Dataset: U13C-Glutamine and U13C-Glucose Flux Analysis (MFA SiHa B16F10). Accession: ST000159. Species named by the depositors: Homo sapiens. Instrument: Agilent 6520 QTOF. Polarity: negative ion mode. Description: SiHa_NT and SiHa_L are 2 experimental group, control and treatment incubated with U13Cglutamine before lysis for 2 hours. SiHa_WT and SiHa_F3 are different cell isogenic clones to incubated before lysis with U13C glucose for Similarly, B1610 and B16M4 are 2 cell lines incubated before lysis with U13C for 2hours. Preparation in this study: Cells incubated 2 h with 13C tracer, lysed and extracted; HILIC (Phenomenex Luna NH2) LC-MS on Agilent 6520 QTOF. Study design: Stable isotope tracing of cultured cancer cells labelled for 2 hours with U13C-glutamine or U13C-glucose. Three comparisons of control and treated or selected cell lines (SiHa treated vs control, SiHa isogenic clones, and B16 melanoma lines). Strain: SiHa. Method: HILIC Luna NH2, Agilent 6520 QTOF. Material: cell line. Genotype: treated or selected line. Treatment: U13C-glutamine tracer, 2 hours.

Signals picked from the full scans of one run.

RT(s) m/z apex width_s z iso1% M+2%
106 271.099 5.1e3 100 - - -
118 232.925 1.5e4 20 1 14 14
119 286.913 4.8e3 19 - - -
122 325.022 3.7e3 19 - - -
133 186.973 6.2e3 29 - - -
138 343.170 3.5e3 28 1 30 -
141 205.159 7.5e3 29 - - -
142 445.186 2.8e4 28 1 25 -
142 473.218 1.7e4 29 1 32 -
149 599.231 5.2e3 18 1 46 29
150 281.248 4.1e3 16 1 18 -
151 239.060 1.1e4 11 1 24 16
152 405.156 1.7e4 13 1 31 13
152 165.041 1.0e4 10 1 16 8
152 313.078 8.2e3 11 1 36 19
152 551.343 3.8e3 9 - - -
153 223.028 8.7e3 11 1 25 19
153 211.079 7.2e3 11 - - -
153 331.267 4.4e3 28 1 26 -
153 441.132 4.0e3 20 1 37 49
154 996.010 1.1e4 25 1 23 5
154 285.096 5.5e3 83 - - -
155 271.100 1.1e4 14 1 18 -
155 966.000 7.4e3 20 1 88 -
156 264.160 3.2e4 12 1 19 3
156 391.288 8.5e3 31 1 31 10
158 580.361 8.9e3 14 1 35 -
159 582.375 1.8e4 15 1 32 -
159 554.345 1.7e4 14 1 30 -
159 556.330 4.1e3 14 - - -
161 1040.038 5.8e3 390 - - -
161 584.363 4.7e3 14 1 38 -
165 388.155 2.4e4 15 1 27 5
170 285.045 7.2e3 105 - - -
172 361.006 4.7e3 71 - - -
172 489.277 3.8e3 15 1 37 -
176 865.501 2.7e4 17 1 57 -
177 733.549 1.4e4 22 - - -
177 473.282 7.9e3 16 1 37 11
177 735.540 4.7e3 21 - - -
179 421.226 1.3e5 15 1 23 8
180 734.551 6.7e3 20 - - -
180 248.973 5.9e3 46 - - -
181 843.517 3.7e3 17 1 52 -
183 465.303 3.6e4 16 1 32 11
183 760.567 7.5e3 23 - - -
183 869.529 3.6e3 19 1 45 26
184 293.178 4.1e3 15 - - -
186 759.564 1.6e4 22 - - -
187 819.517 2.7e4 18 1 55 -
187 845.531 3.8e3 18 1 57 -
189 339.198 4.4e3 16 1 26 -
189 216.036 3.7e3 37 - - -
190 478.294 3.9e3 16 - - -
191 265.147 1.5e4 17 1 16 -
191 822.534 4.5e3 21 - - -
192 325.183 9.9e3 16 1 24 8
192 480.308 4.1e3 19 1 43 -
193 215.032 4.0e4 115 - - -
194 492.345 4.9e3 19 1 46 17
194 836.544 3.5e3 20 1 62 -
196 366.108 3.0e4 82 - - -
197 311.166 8.4e3 16 - - -
197 747.559 7.1e3 24 - - -
199 367.105 1.3e5 82 - - -
199 283.030 1.0e4 108 - - -
199 547.168 9.6e3 85 - - -
200 557.170 4.0e3 47 - - -
200 399.115 3.8e3 87 - - -
200 297.152 3.6e3 18 1 27 13
202 217.037 1.6e4 132 - - -
208 773.545 1.4e4 35 1 56 -
208 687.543 4.8e3 24 - - -
208 209.084 4.5e3 13 1 14 -
210 151.060 3.7e3 89 - - -
211 761.581 4.6e4 25 1 50 30
211 745.502 1.0e4 19 1 50 -
211 616.469 6.5e3 24 1 38 -
211 719.486 5.6e3 18 1 46 -
212 764.560 5.6e3 27 - - -
212 507.297 3.5e3 19 - - -
214 327.233 1.3e4 19 1 28 -
214 329.248 6.7e3 19 - - -
216 833.651 4.5e3 21 - - -
219 832.652 7.9e3 20 - - -
219 303.233 4.5e3 18 1 22 -
219 379.251 3.6e3 20 - - -
220 788.544 9.7e3 27 1 53 32
220 463.327 8.7e3 20 1 29 24
220 301.217 3.6e3 20 1 29 -
221 283.264 1.1e5 21 1 20 3
222 281.248 4.7e4 20 1 20 -
224 212.089 6.9e3 60 - - -
224 269.246 5.4e3 14 1 20 -
226 279.233 5.3e3 20 1 24 -
228 255.233 1.4e5 20 1 17 3
228 747.518 5.0e4 23 1 45 17
228 187.007 9.3e3 16 - - -
228 351.220 4.2e3 24 1 28 -
230 253.217 1.7e4 20 1 19 -
230 435.296 7.7e3 22 - - -
232 297.243 6.7e3 21 - - -
232 736.498 5.2e3 33 - - -
234 283.163 6.5e3 47 1 17 -
234 85.030 4.5e3 91 - - -
236 368.119 4.1e4 80 - - -
236 838.559 6.3e3 30 - - -
236 241.217 5.4e3 23 1 22 -
236 342.159 5.3e3 83 1 31 11
237 310.150 2.0e5 53 - - -
237 369.121 1.2e5 77 1 17 -
238 371.135 2.8e4 64 - - -
238 312.164 2.4e4 47 1 16 -
239 130.087 4.7e5 57 1 7 -
239 227.201 1.3e4 25 - - -
240 907.533 6.6e3 23 1 64 -
242 353.049 1.4e4 21 1 24 12
242 371.060 4.5e3 18 - - -
242 132.092 3.7e3 52 - - -
243 881.518 1.1e4 22 1 53 -
243 372.139 4.2e3 67 - - -
244 181.071 1.3e5 79 - - -
244 762.514 8.2e3 25 - - -
245 311.154 2.8e4 53 - - -
246 883.534 5.6e4 22 1 50 -
246 59.015 2.0e4 90 - - -
246 269.211 9.2e3 30 1 20 -
247 89.025 3.7e4 63 - - -
247 119.036 3.5e4 86 - - -
247 113.025 1.8e4 87 1 10 -
247 161.045 1.6e4 61 1 9 -
247 182.075 9.9e3 75 - - -
247 763.526 4.2e3 30 - - -
248 131.035 4.8e3 56 - - -
250 298.148 1.4e4 43 - - -
250 149.045 3.7e3 55 - - -
251 857.518 2.7e4 22 1 47 -
251 101.025 7.5e3 60 - - -
251 71.015 7.2e3 68 - - -
251 869.551 5.3e3 24 1 47 103
252 909.550 2.3e4 25 1 55 -
253 833.518 6.1e4 22 1 49 -
253 859.533 2.7e4 22 - - -
253 180.059 1.3e4 130 - - -
254 143.035 8.0e3 65 - - -
257 807.502 2.1e4 20 1 47 17
257 860.538 1.4e4 22 - - -
258 911.564 2.0e4 22 1 51 -
259 269.148 8.5e3 49 1 17 -
259 847.537 5.8e3 20 1 50 -
259 776.550 5.4e3 29 1 35 -
260 721.499 6.0e3 33 - - -
260 88.041 3.7e3 105 - - -
261 885.549 1.1e5 22 1 51 -
261 821.524 4.2e3 21 1 60 -
262 296.135 1.5e5 51 1 13 -
262 199.170 4.3e3 31 - - -
262 913.578 4.0e3 68 - - -
263 720.496 1.2e4 33 - - -
263 387.186 5.8e3 54 - - -
264 861.549 5.9e4 24 1 50 -
264 835.533 5.7e4 28 1 47 14
264 887.563 2.6e4 74 - - -
264 775.549 1.0e4 28 - - -
264 873.553 4.8e3 25 1 51 -
265 293.175 6.1e3 40 1 26 -
266 168.066 9.9e3 46 - - -
274 599.232 4.1e3 70 - - -
276 117.075 2.8e4 67 1 12 -
280 116.072 4.3e5 66 - - -
280 255.132 1.1e4 38 - - -
280 198.074 5.4e3 74 - - -
281 328.140 6.1e3 38 - - -
283 271.100 1.1e4 59 1 19 -
284 465.173 5.5e3 53 - - -
287 171.138 5.8e3 42 - - -
287 253.123 3.7e3 23 - - -
288 373.174 1.3e4 55 - - -
288 303.132 5.8e3 30 - - -
292 406.156 5.5e3 71 - - -
292 847.613 4.1e3 28 1 55 -
292 873.623 3.8e3 23 - - -
293 346.145 3.9e3 43 - - -
295 328.117 8.7e3 4 - - -
298 405.154 1.6e4 91 - - -
299 157.123 2.6e4 39 1 12 -
299 790.558 1.1e4 45 1 53 38
299 840.574 4.4e3 33 - - -
301 211.078 4.5e3 116 - - -
302 816.574 1.2e4 43 1 46 -
303 165.074 2.9e4 44 - - -
306 344.134 4.5e4 49 1 21 -
307 147.044 1.7e4 44 - - -
307 746.512 1.3e4 37 - - -
307 376.143 4.0e3 44 - - -
307 390.149 3.7e3 32 1 34 -
308 164.071 2.8e5 44 - - -
308 888.568 1.3e4 69 - - -
308 421.174 1.0e4 46 1 24 -
308 818.564 4.4e3 50 - - -
309 866.587 5.1e3 42 - - -
310 383.145 2.0e4 35 - - -
312 764.524 1.0e4 64 1 48 -
312 387.167 6.0e3 47 - - -
312 283.030 3.7e3 57 - - -
312 225.066 3.6e3 39 - - -
313 203.082 8.4e4 36 1 15 -
314 714.507 6.1e3 36 1 47 -
314 129.055 5.1e3 38 - - -
315 889.578 1.2e4 39 - - -
316 148.043 3.8e4 56 1 8 -
316 384.149 4.1e3 38 - - -
318 863.565 3.7e4 35 1 51 17
318 328.109 1.3e4 48 - - -
318 171.103 1.0e4 52 1 14 -
318 772.528 7.0e3 33 - - -
319 460.184 8.5e3 37 - - -
319 890.583 5.4e3 36 1 35 -
320 143.107 3.9e3 47 - - -
321 217.030 6.4e3 49 - - -
324 498.288 4.1e3 30 - - -
325 179.056 1.7e5 129 - - -
326 359.119 6.5e3 59 - - -
327 239.076 3.4e4 81 1 10 -
328 221.012 9.0e3 65 1 16 -
328 119.068 4.8e3 11 - - -
333 239.023 4.3e3 59 - - -
340 842.588 4.6e3 76 - - -
342 722.512 2.3e4 55 - - -
343 114.056 5.1e3 62 - - -
345 723.515 1.1e4 57 - - -
346 201.037 5.0e3 52 - - -
350 119.068 4.6e3 9 - - -
354 749.531 9.6e3 61 - - -
361 804.576 4.3e3 58 - - -
362 748.527 2.0e4 63 - - -
369 774.545 4.7e3 58 - - -
379 242.079 2.3e4 99 - - -
380 352.083 6.8e3 80 1 23 -
386 171.006 1.4e4 87 - - -
387 256.095 4.8e3 75 - - -
389 316.116 4.1e4 93 1 13 -
390 318.098 1.1e4 89 1 17 -
396 441.132 4.5e3 57 - - -
399 130.052 3.6e3 62 - - -
403 371.059 1.4e4 34 - - -
403 247.042 4.1e3 62 - - -
406 792.573 8.5e3 51 1 56 -
407 136.936 4.3e3 140 - - -
415 437.168 1.0e4 49 1 24 -
415 794.560 4.1e3 52 - - -
417 832.513 4.4e3 25 1 61 -
420 207.069 1.7e4 346 - - -
420 154.946 1.5e4 176 - - -
420 574.481 3.6e3 38 1 40 -
423 820.579 1.0e4 57 1 42 -
423 572.481 6.2e3 39 - - -
424 172.957 2.4e4 203 - - -
430 818.591 2.5e4 61 - - -
431 808.512 7.7e3 26 1 53 -
431 536.504 4.6e3 38 1 43 22
435 242.174 5.2e3 19 1 13 -
435 465.173 4.1e3 68 - - -
435 599.231 3.7e3 77 1 52 26
436 834.528 2.0e4 27 1 53 -
436 819.594 1.3e4 63 - - -
436 202.048 6.2e3 67 - - -
436 716.522 4.9e3 59 1 43 -
436 596.525 4.8e3 38 1 44 26
436 211.077 4.0e3 90 - - -
440 285.099 6.6e3 263 - - -
440 406.156 5.5e3 76 - - -
441 192.066 3.6e3 22 - - -
443 759.500 5.0e3 22 - - -
443 784.513 4.8e3 24 1 47 -
444 836.542 1.3e4 33 - - -
445 810.528 1.4e4 32 1 48 -
447 837.546 6.7e3 28 - - -
448 758.498 9.4e3 24 - - -
449 845.610 4.1e3 70 - - -
450 732.482 4.0e3 24 1 42 -
458 844.606 8.1e3 70 - - -
462 190.053 7.7e3 18 1 13 -
463 786.528 4.1e4 29 1 46 -
463 766.538 1.0e4 48 1 50 -
463 742.538 7.7e3 54 - - -
463 383.120 5.3e3 49 1 26 -
465 146.027 5.4e3 22 - - -
465 392.137 4.0e3 68 - - -
467 180.065 2.3e5 55 1 11 -
467 760.512 3.8e4 27 1 45 -
467 327.062 7.2e3 30 - - -
468 812.543 1.5e4 34 - - -
468 176.041 7.1e3 37 - - -
468 163.039 6.0e3 57 - - -
469 381.109 3.7e3 53 - - -
470 178.049 2.1e4 20 - - -
470 743.541 3.8e3 55 - - -
472 813.546 7.8e3 33 - - -
472 762.519 5.0e3 29 1 28 -
473 166.017 3.5e3 18 - - -
476 838.558 5.5e3 40 1 57 26
477 775.534 4.5e3 34 - - -
479 124.006 1.5e5 30 1 4 5
480 774.530 9.2e3 34 - - -
480 249.024 5.4e3 22 - - -
481 271.003 9.5e3 25 - - -
491 297.074 7.3e3 19 - - -
491 814.558 7.2e3 62 1 48 -
491 172.059 4.2e3 21 - - -
496 323.145 9.3e3 15 - - -
496 291.115 4.7e3 19 - - -
499 74.025 5.1e3 67 - - -
502 790.550 9.4e3 69 - - -
508 788.544 6.6e4 66 - - -
514 789.547 3.1e4 67 - - -
522 441.131 9.7e3 72 - - -
524 820.564 3.6e3 60 - - -
525 118.050 3.5e4 68 - - -
526 750.543 5.0e3 77 1 53 -
528 700.527 4.1e3 75 - - -
542 261.055 4.5e3 60 1 16 -
542 794.547 3.7e3 64 - - -
544 215.032 5.0e3 64 - - -
548 249.037 6.6e3 64 - - -
548 443.130 4.8e3 73 1 30 -
551 149.074 1.6e4 49 - - -
551 247.040 1.5e4 67 - - -
551 127.050 4.2e3 49 - - -
551 325.030 4.0e3 67 - - -
551 345.088 3.9e3 46 1 23 45
552 150.078 5.2e5 50 - - -
552 132.067 3.8e4 52 - - -
552 208.037 9.6e3 74 - - -
552 258.920 5.3e3 51 - - -
552 152.081 3.6e3 35 - - -
554 145.061 4.7e4 54 1 8 3
554 133.051 1.3e4 57 - - -
554 151.076 5.8e3 53 - - -
555 955.971 2.5e4 32 1 22 37
555 780.564 5.3e3 45 - - -
556 216.067 8.1e3 10 - - -
558 114.057 4.4e3 44 - - -
559 115.021 5.4e3 12 - - -
560 187.041 8.6e4 9 1 8 -
560 186.045 2.0e4 9 - - -
560 270.975 1.1e4 16 1 18 -
561 288.985 6.9e3 14 1 17 12
562 221.012 9.6e3 10 1 12 -
563 202.052 7.9e3 17 - - -
563 309.082 4.9e3 16 1 20 -
563 298.990 3.8e3 12 - - -
576 189.040 4.9e3 16 - - -
578 160.061 3.5e3 17 - - -
585 400.054 6.6e3 25 - - -
585 226.088 4.0e3 21 1 14 -
587 322.077 2.7e4 22 1 17 7
587 438.165 1.2e4 17 - - -
587 321.080 6.6e3 22 - - -
587 452.176 4.7e3 24 - - -
589 445.199 8.1e3 16 - - -
590 218.103 3.1e5 21 1 10 2
590 437.212 2.1e4 15 - - -
590 254.079 1.5e4 22 1 14 35
590 146.081 1.5e4 22 1 9 -
590 88.041 4.1e3 20 - - -
599 372.106 8.5e3 14 - - -
600 128.035 1.4e4 19 - - -
601 133.051 2.6e4 18 - - -
602 152.995 2.9e4 18 1 5 -
604 154.062 4.4e4 44 1 10 -
604 287.143 4.9e3 18 - - -
612 176.045 6.6e3 89 - - -
614 214.048 2.1e4 32 - - -
618 146.046 2.2e4 19 - - -
626 217.083 3.5e3 20 - - -
634 273.127 3.3e4 21 2 27 -
635 207.069 1.0e4 238 - - -
636 211.000 6.2e3 19 - - -
636 274.126 5.1e3 18 - - -
639 173.957 3.8e3 198 - - -
642 239.004 3.7e3 21 - - -
646 135.030 1.2e4 29 1 8 -
647 208.934 4.5e3 40 - - -
657 232.924 7.7e3 176 - - -
690 358.935 4.1e3 6 - - -
700 142.020 6.6e3 69 - - -
701 223.020 7.2e3 59 - - -
704 245.043 1.1e4 35 - - -
705 387.025 6.7e3 45 - - -
707 59.015 2.4e4 91 - - -
707 305.023 9.9e3 52 - - -
708 141.017 1.1e5 74 - - -
708 410.987 6.5e3 56 - - -
709 345.015 7.9e3 54 1 11 -
709 195.051 7.3e3 26 - - -
710 263.011 3.8e3 62 - - -
712 328.984 8.9e3 67 - - -
714 151.026 7.6e3 25 1 12 -
716 276.942 4.6e3 115 - - -
